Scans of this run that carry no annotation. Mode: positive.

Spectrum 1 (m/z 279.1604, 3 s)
79.1142  13%
124.0441  14%
134.0028  14%
143.0743  13%
149.0231  100%
167.0332  26%
205.0859  21%
219.0652  13%
219.1006  25%
219.1372  15%
233.1162  13%
247.0969  21%
279.1607  21%

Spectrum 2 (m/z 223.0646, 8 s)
80.0541  7%
117.8980  8%
128.1226  8%
135.0805  12%
156.9276  7%
157.9684  7%
163.0752  15%
177.0542  11%
205.0474  9%
205.0851  16%
223.0615  100%

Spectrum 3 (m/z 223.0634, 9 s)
62.9391  8%
63.0901  7%
72.9741  8%
111.0443  8%
131.9817  8%
146.1854  8%
163.0762  14%
177.0546  9%
177.0917  16%
181.0862  9%
204.1208  8%
207.0320  13%
223.0619  100%

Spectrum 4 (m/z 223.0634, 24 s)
55.9434  7%
60.9621  8%
119.0290  7%
120.9304  9%
135.0431  9%
160.1776  8%
163.0744  16%
177.0525  15%
177.0897  18%
190.9254  8%
195.0638  13%
195.1154  9%
203.1418  7%
205.0474  14%
205.0848  17%
223.0616  100%

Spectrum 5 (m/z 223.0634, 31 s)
55.9837  7%
61.9283  8%
66.8858  7%
70.9572  7%
86.9752  7%
105.0673  9%
121.0660  7%
139.0748  9%
149.0586  9%
163.0368  16%
163.0745  14%
181.0496  8%
181.0846  8%
195.1403  8%
205.0843  10%
207.0312  11%
223.0617  100%

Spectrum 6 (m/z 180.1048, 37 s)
148.0749  100%
162.0909  80%

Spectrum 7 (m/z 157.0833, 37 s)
125.0229  49%
129.0694  100%
142.0770  87%

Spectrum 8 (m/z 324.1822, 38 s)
323.1262  2%
323.1629  10%
323.2028  6%
324.1487  8%
324.1809  100%
324.2169  46%

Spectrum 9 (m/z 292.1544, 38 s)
291.1379  1%
291.1740  2%
291.2105  1%
292.0316  4%
292.1199  20%
292.1557  100%
292.1915  66%

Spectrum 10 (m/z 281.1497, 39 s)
245.1275  1%
249.1215  1%
263.1383  7%
281.1509  100%

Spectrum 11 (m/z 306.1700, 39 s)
288.1265  1%
306.1702  100%

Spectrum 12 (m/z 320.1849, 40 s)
302.1758  1%
320.1854  100%

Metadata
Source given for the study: environmental samples
Mass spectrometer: Q Exactive
Material: deep seawater dissolved organic matter
Setting: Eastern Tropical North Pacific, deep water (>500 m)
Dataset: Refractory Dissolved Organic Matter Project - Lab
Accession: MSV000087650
